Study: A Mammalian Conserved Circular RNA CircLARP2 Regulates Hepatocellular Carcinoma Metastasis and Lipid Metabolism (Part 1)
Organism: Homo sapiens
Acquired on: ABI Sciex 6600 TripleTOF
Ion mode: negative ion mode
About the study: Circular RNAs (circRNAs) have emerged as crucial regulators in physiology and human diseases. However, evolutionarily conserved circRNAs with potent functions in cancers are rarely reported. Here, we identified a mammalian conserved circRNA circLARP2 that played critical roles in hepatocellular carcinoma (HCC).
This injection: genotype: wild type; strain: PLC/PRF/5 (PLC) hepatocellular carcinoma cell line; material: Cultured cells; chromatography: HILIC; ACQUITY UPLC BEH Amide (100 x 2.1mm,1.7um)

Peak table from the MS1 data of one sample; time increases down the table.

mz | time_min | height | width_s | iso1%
346.054 | 8.09 | 4.5e3 | 38 | -
576.030 | 8.09 | 4.1e3 | 3 | -
178.887 | 8.09 | 3.3e3 | 10 | -
368.063 | 8.09 | 3.1e3 | 5 | -
595.017 | 8.09 | 3.1e3 | 8 | -
136.965 | 8.09 | 2.8e3 | 8 | -
622.062 | 8.09 | 2.6e3 | 5 | -
525.095 | 8.09 | 2.4e3 | 3 | -
723.036 | 8.09 | 2.4e3 | 3 | -
370.051 | 8.09 | 1.6e3 | 8 | -
254.992 | 8.09 | 1.6e3 | 3 | -
523.050 | 8.09 | 1.6e3 | 9 | -
78.718 | 8.09 | 1.4e3 | 13 | -
505.041 | 8.09 | 1.4e3 | 7 | -
234.942 | 8.09 | 1.3e3 | 3 | -
389.042 | 8.09 | 1.3e3 | 8 | -
301.053 | 8.09 | 1.2e3 | 11 | -
218.950 | 8.09 | 1.1e3 | 7 | -
563.033 | 8.09 | 1.0e3 | 5 | -
254.912 | 8.10 | 5.0e3 | 7 | -
349.060 | 8.10 | 3.1e3 | 5 | -
356.999 | 8.10 | 2.5e3 | 10 | -
388.063 | 8.10 | 2.4e3 | 3 | -
464.020 | 8.10 | 2.1e3 | 4 | -
604.064 | 8.10 | 2.1e3 | 9 | -
388.124 | 8.10 | 1.7e3 | 8 | -
332.017 | 8.10 | 1.4e3 | 7 | -
340.839 | 8.10 | 1.4e3 | 3 | -
314.906 | 8.10 | 1.3e3 | 4 | -
583.119 | 8.10 | 1.3e3 | 5 | -
248.973 | 8.10 | 8.8e2 | 14 | -
238.892 | 8.11 | 6.5e3 | 6 | -
158.923 | 8.11 | 4.6e3 | 6 | -
157.123 | 8.11 | 1.7e3 | 5 | -
462.102 | 8.11 | 1.3e3 | 7 | -
420.999 | 8.11 | 1.2e3 | 7 | -
305.052 | 8.11 | 1.0e3 | 3 | -
265.152 | 8.11 | 1.0e3 | 4 | -
885.110 | 8.12 | 6.8e3 | 6 | 36
334.879 | 8.12 | 4.1e3 | 5 | -
158.926 | 8.12 | 4.0e3 | 9 | -
414.846 | 8.12 | 2.1e3 | 5 | -
642.071 | 8.12 | 1.9e3 | 5 | -
490.953 | 8.12 | 1.5e3 | 5 | -
265.147 | 8.12 | 8.8e2 | 10 | -
422.088 | 8.13 | 3.2e3 | 4 | -
504.942 | 8.13 | 2.5e3 | 5 | -
358.089 | 8.13 | 2.1e3 | 3 | -
481.447 | 8.13 | 1.5e3 | 4 | -
388.117 | 8.13 | 1.5e3 | 6 | -
524.916 | 8.13 | 1.3e3 | 5 | -
80.963 | 8.13 | 1.2e3 | 21 | -
428.024 | 8.13 | 1.1e3 | 3 | -
618.103 | 8.13 | 9.1e2 | 5 | -
416.969 | 8.14 | 2.5e3 | 7 | -
461.153 | 8.14 | 2.2e3 | 4 | -
404.131 | 8.14 | 2.0e3 | 7 | -
314.902 | 8.14 | 1.7e3 | 7 | -
292.920 | 8.14 | 1.6e3 | 9 | -
522.040 | 8.14 | 1.1e3 | 7 | -
171.136 | 8.14 | 9.2e2 | 6 | -
362.082 | 8.15 | 1.9e3 | 3 | -
178.883 | 8.15 | 1.9e3 | 4 | -
229.014 | 8.15 | 1.7e3 | 5 | -
79.957 | 8.15 | 1.2e3 | 15 | -
211.001 | 8.15 | 1.2e3 | 13 | -
620.019 | 8.17 | 5.5e3 | 4 | 26
424.077 | 8.17 | 1.9e3 | 5 | -
621.031 | 8.17 | 1.4e3 | 5 | -
272.004 | 8.17 | 1.3e3 | 7 | -
358.050 | 8.17 | 1.2e3 | 6 | -
196.894 | 8.17 | 1.1e3 | 5 | -
614.067 | 8.17 | 9.8e2 | 5 | -
688.018 | 8.17 | 9.0e2 | 5 | -
332.112 | 8.17 | 8.9e2 | 5 | -
319.034 | 8.17 | 8.7e2 | 24 | -
566.048 | 8.18 | 5.6e3 | 12 | 27
691.109 | 8.18 | 1.7e3 | 4 | 34
410.975 | 8.18 | 1.0e3 | 3 | -
305.068 | 8.19 | 5.1e3 | 4 | 28
479.144 | 8.19 | 5.0e3 | 4 | -
497.098 | 8.19 | 4.7e3 | 3 | -
966.267 | 8.19 | 3.3e3 | 5 | 33
633.125 | 8.19 | 2.7e3 | 4 | -
619.132 | 8.19 | 1.9e3 | 3 | -
593.137 | 8.19 | 1.6e3 | 4 | -
709.123 | 8.19 | 1.1e3 | 5 | -
610.117 | 8.19 | 1.1e3 | 5 | -
138.019 | 8.19 | 1.0e3 | 39 | -
275.018 | 8.19 | 9.9e2 | 10 | -
201.025 | 8.19 | 9.2e2 | 6 | -
428.029 | 8.19 | 8.8e2 | 6 | -
481.976 | 8.20 | 2.8e3 | 5 | -
295.985 | 8.20 | 2.7e3 | 14 | -
406.999 | 8.20 | 2.2e3 | 5 | -
173.106 | 8.20 | 1.3e3 | 3 | -
794.210 | 8.20 | 9.6e2 | 4 | 43
948.353 | 8.20 | 8.8e2 | 4 | -
535.084 | 8.21 | 5.5e3 | 3 | -
304.057 | 8.21 | 3.0e3 | 4 | -
467.085 | 8.21 | 1.1e3 | 7 | 28
533.173 | 8.22 | 2.3e3 | 5 | -
378.010 | 8.22 | 2.1e3 | 15 | -
932.352 | 8.22 | 1.6e3 | 3 | -
593.010 | 8.22 | 1.4e3 | 3 | -
338.051 | 8.22 | 1.3e3 | 7 | -
370.060 | 8.22 | 1.2e3 | 12 | -
407.071 | 8.22 | 8.7e2 | 11 | -
304.063 | 8.23 | 3.6e3 | 9 | -
306.073 | 8.23 | 2.4e3 | 15 | -
369.061 | 8.23 | 1.6e3 | 15 | -
484.100 | 8.23 | 1.2e3 | 14 | -
433.066 | 8.23 | 8.5e2 | 9 | -
272.089 | 8.24 | 1.9e3 | 14 | -
388.123 | 8.24 | 1.5e3 | 11 | -
129.019 | 8.26 | 4.0e3 | 27 | -
87.009 | 8.26 | 1.6e3 | 20 | -
130.998 | 8.26 | 1.4e3 | 26 | -
659.054 | 8.26 | 1.1e3 | 9 | -
85.029 | 8.27 | 1.5e3 | 24 | -
683.164 | 8.27 | 1.3e3 | 3 | -
370.091 | 8.27 | 1.2e3 | 3 | -
918.337 | 8.27 | 1.2e3 | 3 | -
435.115 | 8.27 | 1.1e3 | 4 | -
742.185 | 8.27 | 1.0e3 | 4 | -
614.141 | 8.27 | 8.5e2 | 2 | -
282.035 | 8.27 | 8.5e2 | 9 | -
740.192 | 8.28 | 5.6e3 | 5 | -
380.013 | 8.28 | 4.4e3 | 9 | -
122.985 | 8.28 | 2.6e3 | 13 | -
744.151 | 8.28 | 1.9e3 | 5 | -
157.123 | 8.28 | 1.7e3 | 38 | -
293.996 | 8.28 | 1.5e3 | 11 | -
190.426 | 8.28 | 1.2e3 | 21 | -
842.124 | 8.28 | 9.7e2 | 13 | 32
243.083 | 8.29 | 3.6e3 | 12 | -
463.099 | 8.29 | 2.3e3 | 8 | -
744.143 | 8.29 | 2.0e3 | 13 | -
352.103 | 8.29 | 1.0e3 | 12 | -
646.167 | 8.30 | 3.2e3 | 11 | 18
829.235 | 8.30 | 2.1e3 | 11 | -
927.211 | 8.30 | 1.6e3 | 12 | -
561.077 | 8.30 | 1.5e3 | 11 | -
193.024 | 8.31 | 3.4e3 | 19 | -
1012.303 | 8.31 | 1.1e3 | 11 | 36
540.053 | 8.31 | 9.4e2 | 15 | -
337.040 | 8.31 | 9.0e2 | 42 | -
147.030 | 8.32 | 1.7e3 | 26 | -
244.059 | 8.34 | 3.3e3 | 14 | -
608.211 | 8.34 | 2.3e3 | 10 | -
112.012 | 8.34 | 1.6e3 | 27 | -
1128.324 | 8.34 | 1.5e3 | 3 | 59
791.284 | 8.34 | 1.2e3 | 9 | -
1110.277 | 8.34 | 9.5e2 | 11 | 35
929.299 | 8.35 | 1.9e3 | 3 | -
791.273 | 8.35 | 8.6e2 | 7 | -
296.036 | 8.36 | 1.9e3 | 32 | -
338.987 | 8.37 | 2.4e3 | 11 | -
445.088 | 8.37 | 8.6e2 | 11 | 23
221.060 | 8.39 | 5.8e3 | 28 | 12
173.104 | 8.39 | 1.3e3 | 21 | -
170.048 | 8.39 | 9.9e2 | 17 | -
239.016 | 8.40 | 4.8e3 | 14 | -
248.024 | 8.40 | 9.0e2 | 9 | -
120.013 | 8.41 | 9.7e2 | 39 | -
1091.356 | 8.45 | 1.1e3 | 4 | 53
545.173 | 8.45 | 9.8e2 | 5 | -
241.057 | 8.49 | 1.3e3 | 8 | -
346.058 | 8.50 | 3.3e3 | 7 | -
426.022 | 8.52 | 4.5e3 | 6 | -
193.024 | 8.53 | 2.6e3 | 19 | -
217.003 | 8.53 | 2.4e3 | 36 | -
626.200 | 8.53 | 1.7e3 | 4 | 86
483.105 | 8.53 | 1.3e3 | 8 | -
380.016 | 8.53 | 1.2e3 | 13 | -
248.022 | 8.53 | 1.1e3 | 10 | -
596.190 | 8.53 | 1.1e3 | 4 | 62
234.914 | 8.53 | 9.6e2 | 5 | -
403.997 | 8.57 | 2.2e3 | 24 | -
296.983 | 8.57 | 2.1e3 | 20 | -
385.005 | 8.57 | 1.1e3 | 24 | -
485.197 | 8.57 | 8.8e2 | 10 | -
612.151 | 8.58 | 1.1e3 | 17 | -
497.101 | 8.58 | 8.5e2 | 13 | 31
204.033 | 8.59 | 1.6e3 | 29 | -
304.061 | 8.59 | 1.4e3 | 14 | -
677.213 | 8.59 | 1.1e3 | 4 | 32
483.102 | 8.59 | 1.1e3 | 4 | -
540.049 | 8.59 | 1.0e3 | 6 | -
566.053 | 8.59 | 8.8e2 | 4 | -
236.903 | 8.60 | 2.9e3 | 25 | 13
707.230 | 8.60 | 1.3e3 | 4 | 85
241.059 | 8.60 | 8.9e2 | 14 | -
239.018 | 8.62 | 3.2e3 | 6 | -
254.913 | 8.62 | 1.5e3 | 28 | -
295.993 | 8.66 | 1.3e3 | 17 | -
304.057 | 8.66 | 9.0e2 | 5 | -
482.101 | 8.67 | 4.6e3 | 23 | -
280.034 | 8.68 | 1.9e3 | 4 | -
247.038 | 8.68 | 1.1e3 | 25 | -
